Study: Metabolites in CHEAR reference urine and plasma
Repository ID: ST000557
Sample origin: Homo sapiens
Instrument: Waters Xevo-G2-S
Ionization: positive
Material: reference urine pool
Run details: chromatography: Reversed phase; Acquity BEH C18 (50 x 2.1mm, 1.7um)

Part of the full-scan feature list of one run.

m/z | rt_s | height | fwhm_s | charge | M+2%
184.977 | 121 | 2.4e2 | 9 | - | -
149.057 | 121 | 1.3e2 | 7 | - | -
279.111 | 121 | 1.3e2 | 8 | - | -
253.072 | 122 | 3.9e2 | 22 | - | -
300.199 | 122 | 3.7e2 | 8 | - | -
557.263 | 122 | 3.1e2 | 21 | - | -
154.125 | 122 | 1.6e2 | 8 | - | -
102.039 | 122 | 1.6e2 | 10 | - | -
296.040 | 123 | 2.2e2 | 5 | - | -
237.047 | 124 | 3.0e2 | 11 | - | -
224.119 | 124 | 2.9e2 | 9 | - | -
112.019 | 124 | 2.6e2 | 22 | - | -
132.041 | 124 | 2.5e2 | 8 | - | -
200.980 | 124 | 2.1e2 | 5 | - | -
157.995 | 124 | 2.0e2 | 10 | - | -
556.239 | 124 | 1.8e2 | 21 | - | -
242.984 | 124 | 1.1e2 | 7 | - | -
169.050 | 125 | 4.7e2 | 5 | - | -
167.021 | 125 | 3.9e2 | 10 | - | -
322.895 | 125 | 2.6e2 | 13 | - | -
174.952 | 125 | 1.6e2 | 10 | - | -
125.981 | 126 | 5.0e2 | 13 | - | -
218.982 | 126 | 4.1e2 | 4 | - | -
138.987 | 126 | 3.7e2 | 22 | - | -
158.001 | 126 | 2.9e2 | 6 | - | -
363.891 | 126 | 1.4e2 | 10 | - | -
222.114 | 127 | 2.6e2 | 18 | - | -
286.885 | 128 | 3.5e2 | 8 | - | -
104.109 | 128 | 2.7e2 | 17 | - | -
238.913 | 128 | 2.4e2 | 10 | - | -
140.998 | 128 | 1.8e2 | 10 | - | -
177.967 | 129 | 4.8e2 | 26 | - | -
229.137 | 129 | 4.1e2 | 26 | - | -
224.124 | 129 | 4.0e2 | 13 | - | -
253.081 | 129 | 2.0e2 | 8 | - | -
186.976 | 130 | 3.8e2 | 12 | - | -
258.886 | 130 | 2.7e2 | 9 | - | -
229.153 | 130 | 2.5e2 | 8 | - | -
135.992 | 130 | 2.5e2 | 16 | - | -
246.171 | 130 | 1.9e2 | 11 | - | -
258.896 | 130 | 1.8e2 | 6 | - | -
218.977 | 131 | 4.1e2 | 4 | - | -
296.028 | 131 | 3.3e2 | 7 | - | -
355.844 | 131 | 3.0e2 | 12 | - | -
130.962 | 131 | 2.7e2 | 7 | - | -
219.999 | 131 | 2.3e2 | 23 | - | -
146.060 | 131 | 2.1e2 | 13 | - | -
205.954 | 132 | 2.8e2 | 22 | - | -
219.978 | 132 | 2.1e2 | 27 | - | -
177.975 | 132 | 2.0e2 | 9 | - | -
279.909 | 132 | 1.8e2 | 11 | - | -
210.929 | 132 | 1.7e2 | 10 | - | -
261.144 | 133 | 5.1e2 | 4 | - | -
303.895 | 133 | 4.3e2 | 12 | - | -
279.089 | 133 | 3.8e2 | 11 | - | -
114.067 | 133 | 3.3e2 | 24 | - | -
303.870 | 133 | 2.9e2 | 9 | - | -
274.070 | 133 | 2.2e2 | 10 | - | -
186.984 | 134 | 3.1e2 | 6 | - | -
287.899 | 134 | 1.7e2 | 11 | - | -
288.923 | 135 | 2.1e2 | 10 | - | -
205.964 | 136 | 3.8e2 | 7 | - | -
322.878 | 136 | 2.7e2 | 10 | - | -
174.961 | 136 | 2.2e2 | 6 | - | -
234.943 | 136 | 2.1e2 | 8 | - | -
179.015 | 136 | 1.9e2 | 5 | - | -
219.986 | 137 | 4.3e2 | 10 | - | -
286.883 | 137 | 2.9e2 | 8 | - | -
118.090 | 138 | 4.4e2 | 21 | - | -
238.927 | 138 | 3.5e2 | 17 | - | -
236.949 | 138 | 3.2e2 | 6 | - | -
291.024 | 138 | 2.7e2 | 7 | - | -
171.148 | 138 | 2.4e2 | 19 | - | -
156.965 | 138 | 2.2e2 | 4 | - | -
141.983 | 139 | 4.6e2 | 41 | - | -
287.889 | 139 | 3.5e2 | 13 | - | -
102.039 | 139 | 2.5e2 | 9 | - | -
312.000 | 139 | 1.7e2 | 4 | - | -
104.107 | 140 | 2.4e2 | 21 | - | -
96.961 | 140 | 1.5e2 | 13 | - | -
171.997 | 140 | 1.4e2 | 8 | - | -
138.991 | 141 | 3.6e2 | 17 | - | -
162.048 | 141 | 2.0e2 | 8 | - | -
111.022 | 142 | 4.0e2 | 4 | - | -
149.059 | 142 | 1.9e2 | 12 | - | -
357.011 | 143 | 3.1e2 | 6 | - | -
327.975 | 143 | 2.1e2 | 14 | - | -
495.027 | 144 | 4.3e2 | 4 | - | -
592.096 | 144 | 2.5e2 | 4 | - | -
510.029 | 144 | 2.3e2 | 4 | - | -
162.056 | 145 | 4.5e2 | 5 | - | -
557.275 | 145 | 4.3e2 | 6 | - | -
390.979 | 145 | 3.2e2 | 8 | - | -
531.985 | 145 | 2.8e2 | 5 | - | -
349.178 | 145 | 2.1e2 | 18 | - | -
208.102 | 145 | 1.3e2 | 9 | - | -
224.126 | 146 | 3.8e2 | 19 | - | -
338.996 | 146 | 2.1e2 | 6 | - | -
237.039 | 147 | 2.7e2 | 10 | - | -
135.996 | 147 | 2.2e2 | 10 | - | -
